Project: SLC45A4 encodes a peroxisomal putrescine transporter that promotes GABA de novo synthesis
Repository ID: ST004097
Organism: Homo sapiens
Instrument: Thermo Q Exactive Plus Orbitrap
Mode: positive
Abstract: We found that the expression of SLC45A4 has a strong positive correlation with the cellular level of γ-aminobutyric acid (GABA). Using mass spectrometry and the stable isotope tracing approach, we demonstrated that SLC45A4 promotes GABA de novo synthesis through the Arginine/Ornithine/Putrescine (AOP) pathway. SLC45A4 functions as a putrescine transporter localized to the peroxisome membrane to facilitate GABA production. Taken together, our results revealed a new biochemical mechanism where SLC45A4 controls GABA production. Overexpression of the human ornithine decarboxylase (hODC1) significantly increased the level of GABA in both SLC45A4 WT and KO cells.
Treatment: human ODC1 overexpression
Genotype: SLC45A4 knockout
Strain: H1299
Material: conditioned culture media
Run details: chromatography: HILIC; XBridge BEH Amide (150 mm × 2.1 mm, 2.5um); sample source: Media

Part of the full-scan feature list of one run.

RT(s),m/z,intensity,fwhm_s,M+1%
345,409.184,1.0e5,12,-
345,257.090,9.6e4,10,-
345,224.908,6.0e4,12,-
345,409.272,5.7e4,10,-
345,276.832,5.5e4,6,-
345,207.237,5.0e4,14,-
346,315.084,2.0e5,11,-
346,196.953,1.9e5,11,-
346,353.079,1.8e5,11,-
346,162.900,1.1e5,9,-
346,305.100,1.0e5,11,-
346,314.898,9.0e4,8,-
346,255.952,7.8e4,11,-
346,349.126,6.2e4,12,-
346,294.930,2.4e5,8,-
346,291.084,1.6e5,14,-
346,202.926,1.4e5,9,-
346,240.882,1.4e5,9,-
346,137.944,1.3e5,8,-
346,232.811,1.1e5,9,-
346,379.137,6.8e4,12,-
346,258.074,6.6e4,12,-
346,453.210,6.4e4,10,-
346,319.116,6.2e4,11,-
346,393.153,4.9e4,13,-
346,300.964,4.7e4,9,-
346,303.121,4.5e4,9,-
346,298.924,5.3e4,9,-
346,285.953,5.2e4,10,-
346,347.183,5.1e4,11,-
346,196.853,4.7e4,9,-
346,114.893,4.7e4,8,-
347,214.926,1.3e5,13,-
347,213.942,1.9e5,13,-
347,217.047,1.4e5,12,-
347,249.074,1.3e5,17,-
347,100.087,1.1e5,35,-
347,158.040,6.2e4,8,-
347,203.886,5.5e4,7,-
347,216.837,6.2e4,10,-
347,187.912,4.4e4,6,-
348,192.028,4.6e4,9,-
349,129.139,1.3e5,27,-
349,193.012,1.1e5,17,-
349,263.146,5.4e4,7,-
349,177.135,2.2e5,13,-
349,316.995,6.2e4,9,-
349,205.048,6.1e4,24,-
350,198.018,5.0e4,10,-
350,219.039,4.5e4,4,-
350,221.007,8.7e4,13,-
350,244.035,6.0e4,11,-
350,337.000,4.3e4,3,-
351,196.023,1.5e5,6,-
351,193.996,6.9e4,9,-
351,236.018,5.4e4,5,-
351,416.286,4.4e4,5,-
351,126.991,9.7e4,6,-
351,242.028,8.6e4,5,-
351,375.030,6.0e4,6,-
351,174.113,5.1e4,17,-
352,224.128,1.5e5,36,-
352,252.171,1.2e5,21,-
352,161.081,5.1e4,22,-
352,177.018,5.1e4,9,-
352,226.165,4.4e4,2,-
352,247.058,1.6e5,15,-
352,269.018,1.0e5,13,-
352,226.017,5.1e4,4,-
352,591.073,1.4e5,3,-
352,302.101,6.8e4,21,-
352,223.059,6.2e4,45,-
352,160.181,5.9e4,26,-
352,221.078,5.7e4,3,-
353,221.140,1.7e5,16,-
353,348.157,1.2e5,8,-
353,203.032,9.6e4,6,-
353,131.070,6.4e4,30,-
353,553.117,2.3e5,4,-
353,209.261,2.0e5,29,-
353,575.099,1.5e5,4,-
353,332.982,1.0e5,7,-
353,559.124,9.0e4,8,-
353,438.379,6.3e4,12,-
353,161.165,5.6e4,38,-
353,375.098,5.6e4,4,-
353,121.040,5.3e4,37,-
353,184.046,1.3e5,44,-
353,216.028,1.2e5,48,-
353,325.197,6.2e4,15,-
353,201.026,5.7e4,44,-
353,416.285,5.6e4,2,-
353,813.195,5.2e4,1,-
353,160.097,4.9e4,1,-
353,206.129,4.7e4,9,-
354,537.143,2.5e5,6,32
354,181.170,1.7e5,68,-
354,234.170,1.2e5,13,-
354,556.909,9.0e4,8,-
354,614.939,9.0e4,8,-
354,538.881,8.8e4,9,-
354,597.912,7.1e4,9,-
354,716.306,6.7e4,4,-
354,117.066,5.8e4,14,-
354,169.127,5.3e4,73,-
354,99.091,5.2e4,6,-
354,140.082,4.9e4,2,-
354,237.091,1.4e5,8,-
354,252.144,1.4e5,14,-
354,610.932,1.2e5,10,-
354,338.048,1.2e5,9,-
354,588.959,1.2e5,9,-
354,567.939,8.5e4,6,-
354,345.231,5.7e4,15,-
354,255.098,5.5e4,5,-
354,227.139,4.9e4,13,-
354,284.164,1.5e5,6,-
354,550.912,1.1e5,3,-
354,96.056,5.8e4,28,-
354,276.036,5.2e4,3,-
355,715.304,2.1e5,4,-
355,202.001,2.1e5,48,-
355,340.165,8.6e4,6,-
355,592.940,8.4e4,6,-
355,281.064,7.1e4,5,-
355,113.071,7.1e4,55,-
355,192.123,6.5e4,3,-
355,386.239,5.7e4,3,-
355,420.280,1.5e5,12,-
355,574.912,1.3e5,7,-
355,392.171,1.1e5,6,-
355,775.241,1.1e5,5,-
355,738.289,1.1e5,4,-
355,198.098,1.1e5,13,-
355,573.936,9.3e4,10,-
355,337.074,7.0e4,9,-
355,759.266,5.9e4,4,-
355,460.276,5.8e4,10,-
355,496.179,9.3e4,4,-
355,797.222,6.7e4,3,-
355,538.119,6.5e4,3,-
355,611.940,5.5e4,3,-
355,194.154,4.6e4,10,-
355,282.191,4.6e4,13,-
356,521.170,1.3e5,8,-
356,490.270,9.9e4,7,-
356,771.223,8.6e4,4,-
356,348.112,8.1e4,6,-
356,353.186,7.7e4,6,-
356,562.344,7.3e4,9,-
356,157.170,7.3e4,50,-
356,260.044,6.9e4,40,-
356,535.883,6.8e4,12,-
356,791.211,6.6e4,4,-
356,533.884,6.6e4,2,-
356,166.055,5.7e4,10,-
356,166.098,4.8e4,10,-
356,394.353,4.4e4,5,-
356,242.105,2.2e5,8,-
356,382.139,1.7e5,6,-
356,270.155,1.4e5,13,-
356,350.149,1.0e5,5,-
356,256.133,8.6e4,5,-
356,313.154,8.6e4,7,-
356,518.161,8.6e4,3,-
356,474.292,7.5e4,8,-
356,183.010,7.1e4,50,-
356,103.087,6.0e4,9,-
356,739.282,5.4e4,4,-
356,75.101,5.1e4,43,-
356,117.091,4.7e4,9,-
356,183.102,4.5e4,7,-
356,161.081,4.4e4,4,-
356,327.133,9.4e4,6,-
356,90.056,7.6e4,15,-
356,592.390,6.4e4,16,-
356,223.154,5.3e4,17,-
356,389.258,5.3e4,3,-
356,576.911,5.2e4,4,-
356,464.115,5.1e4,1,-
356,272.171,5.1e4,8,-
356,218.024,4.9e4,4,-
356,123.085,4.6e4,7,-
357,336.052,2.5e5,8,-
357,358.207,1.1e5,15,-
357,229.062,7.3e4,3,-
357,385.090,6.8e4,12,-
357,155.076,6.5e4,15,-
357,74.061,6.3e4,48,-
357,146.118,6.3e4,10,-
357,222.113,6.0e4,14,-
357,406.280,4.8e4,5,-
357,323.197,4.8e4,2,-
357,73.029,4.4e4,38,-
357,240.028,2.2e5,46,-
357,446.143,2.2e5,6,-
357,314.181,1.7e5,14,-
357,152.203,1.1e5,27,-
357,145.097,9.7e4,16,-
357,555.108,6.8e4,6,-
357,178.994,6.7e4,46,-
357,359.056,6.4e4,12,-
357,304.111,6.1e4,4,-
357,221.078,5.9e4,8,-
357,160.097,5.5e4,9,-
357,157.050,5.3e4,14,-
357,141.066,5.3e4,9,-
357,402.211,5.0e4,4,-
357,416.286,4.4e4,2,-
357,295.026,2.4e5,9,-
357,230.079,2.3e5,15,-
357,339.060,1.1e5,11,-
357,402.233,9.0e4,14,-
357,396.166,8.8e4,7,-
357,127.087,8.2e4,51,-
357,100.051,8.0e4,56,-
357,520.333,7.9e4,15,-
357,416.249,7.2e4,16,-
357,202.144,5.1e4,7,-
357,284.186,4.4e4,7,-
357,578.906,2.1e5,9,-
357,129.102,1.9e5,22,-
357,159.970,1.4e5,48,-
357,297.021,9.9e4,9,-
357,242.023,9.1e4,49,-
357,226.129,9.0e4,12,-
357,518.317,8.6e4,9,-
357,264.087,8.5e4,6,-
357,595.933,7.7e4,7,-
357,256.014,6.0e4,15,-
357,312.165,6.0e4,9,-
357,457.117,5.8e4,5,-
357,606.370,5.6e4,8,-
357,86.061,5.3e4,7,-
357,139.018,4.9e4,7,-
357,242.007,4.3e4,4,-
358,275.047,1.7e5,5,-
358,214.988,1.7e5,16,-
358,258.065,1.5e5,7,-
358,248.170,1.0e5,52,-
358,259.073,9.2e4,5,-
358,162.113,9.0e4,8,-
358,199.999,8.9e4,48,-
358,111.067,8.1e4,22,-
358,459.102,7.4e4,7,-
358,193.107,6.2e4,42,-
358,310.222,6.1e4,13,-
358,342.212,5.8e4,5,-
358,218.034,5.8e4,7,-
358,584.357,5.8e4,6,-
358,93.022,5.6e4,7,-
358,533.883,5.6e4,2,-
358,254.124,5.3e4,44,-
358,120.056,4.6e4,3,-
358,430.265,4.5e4,3,-
358,250.025,4.3e4,6,-
358,240.152,5.7e4,7,-
358,207.159,4.8e4,5,-
358,159.113,4.8e4,40,-
358,209.102,1.2e5,14,-
358,194.103,7.7e4,127,-
358,226.165,5.5e4,6,-
358,228.196,4.5e4,5,-
359,144.041,2.2e5,12,-
359,320.065,1.8e5,11,-
359,317.007,7.5e4,9,-
359,158.013,5.4e4,7,-
359,140.045,5.3e4,4,-
359,208.133,4.7e4,5,-
359,221.007,4.2e4,2,-
359,263.061,1.5e5,10,-
359,206.067,6.2e4,7,-
359,158.067,5.7e4,9,-
359,96.056,5.4e4,6,-
359,119.086,4.6e4,5,-
359,175.097,7.0e4,15,-
359,407.075,5.2e4,3,-
359,121.040,5.1e4,7,-
360,116.046,8.0e4,14,-
360,252.188,4.9e4,2,-
360,197.122,4.4e4,5,-
360,193.996,4.3e4,3,-
360,183.052,6.8e4,11,-
360,235.118,5.8e4,10,-
360,161.165,5.5e4,6,-
360,146.081,5.1e4,48,-
360,183.062,5.0e4,7,-
360,170.137,4.9e4,7,-
360,227.089,4.8e4,4,-
360,141.041,1.2e5,12,-
360,204.052,6.5e4,15,-
360,130.061,5.9e4,9,-
360,162.076,5.3e4,6,-
360,107.071,4.3e4,7,-
361,84.056,4.6e4,5,-
361,250.058,4.5e4,1,-
361,253.128,6.5e4,13,-
361,143.056,6.4e4,10,-
361,212.165,5.1e4,6,-
361,152.071,6.0e4,50,-
361,200.034,5.0e4,3,-
361,176.005,4.9e4,8,-
361,548.364,4.7e4,5,-
361,118.066,4.3e4,5,-
362,253.044,7.3e4,5,-
362,178.881,6.4e4,6,-
362,249.050,6.3e4,4,-
362,196.023,5.9e4,4,-
362,361.042,5.3e4,3,-
362,155.118,5.1e4,6,-
362,257.100,2.5e5,8,-
362,205.033,1.1e5,5,-
362,111.017,9.7e4,5,-
362,187.058,9.4e4,10,-
362,197.968,7.7e4,5,-
362,301.021,6.4e4,4,-
362,168.102,4.5e4,6,-
362,182.978,1.1e5,3,-
362,180.049,9.9e4,3,-
362,178.022,6.8e4,5,-
362,422.988,6.0e4,1,-
362,117.030,5.9e4,50,-
363,181.994,2.0e5,8,-
363,112.112,7.2e4,26,-
363,220.044,6.5e4,5,-
363,254.005,5.9e4,2,-
363,230.917,4.4e4,1,-
363,208.935,4.3e4,1,-
364,231.084,2.0e5,7,-
364,275.110,1.8e5,3,-
364,319.137,1.2e5,4,-
364,223.009,7.2e4,4,-
364,389.034,5.8e4,1,-
364,184.920,4.6e4,1,-
364,597.912,4.3e4,5,-
364,155.964,1.7e5,5,-
364,323.062,9.2e4,3,-
364,363.162,8.0e4,2,-
364,224.881,7.5e4,3,-
364,619.882,1.8e5,4,-
364,358.918,1.3e5,2,-
364,289.126,1.3e5,4,-
364,340.882,9.6e4,2,-
364,217.973,5.8e4,3,-
364,207.237,5.8e4,3,-
364,286.942,5.5e4,2,-
365,218.108,2.2e5,6,-
365,215.089,2.0e5,2,-
365,302.974,1.7e5,3,-
365,215.978,1.5e5,7,-
365,241.116,1.4e5,5,-
365,252.928,1.4e5,2,-
365,274.936,1.3e5,3,-
365,526.883,1.2e5,2,-
365,402.883,1.1e5,3,-
365,422.885,9.0e4,2,-
365,548.865,8.8e4,2,-
365,360.924,8.4e4,3,-
365,486.865,8.2e4,2,-
365,303.142,7.8e4,3,-
365,323.003,7.7e4,3,-
365,329.168,5.1e4,2,-
365,171.063,2.1e5,2,-
365,462.904,2.0e5,3,-
365,172.058,1.7e5,5,-
365,174.082,1.7e5,6,-
365,281.957,1.5e5,4,-
365,129.077,1.5e5,30,-
365,216.129,1.2e5,4,-
365,333.152,1.1e5,8,-
365,237.968,8.2e4,3,-
365,201.110,7.1e4,3,-
365,128.907,6.7e4,2,-
365,263.997,4.6e4,3,-
365,266.923,4.6e4,2,-
365,139.012,2.1e5,2,-
365,233.100,1.7e5,6,-
365,157.084,1.2e5,5,-
365,242.100,1.2e5,6,-
365,203.934,9.1e4,5,-
366,522.924,2.0e5,6,-
366,524.904,1.9e5,3,-
366,438.917,1.6e5,2,-
366,708.913,1.5e5,3,-
366,242.962,1.4e5,3,-
366,385.210,1.4e5,3,-
366,427.991,1.1e5,4,-
366,212.936,1.1e5,4,-
366,266.892,1.1e5,4,-
366,197.090,9.2e4,3,-
366,450.949,8.9e4,2,-
366,484.885,8.9e4,2,-
366,82.946,6.5e4,2,-
366,285.056,2.5e5,6,-
366,544.907,1.8e5,4,-
366,304.008,1.7e5,5,-
366,482.906,1.5e5,3,-
366,198.951,1.4e5,6,-
366,285.142,1.3e5,4,-
366,519.969,1.2e5,2,-
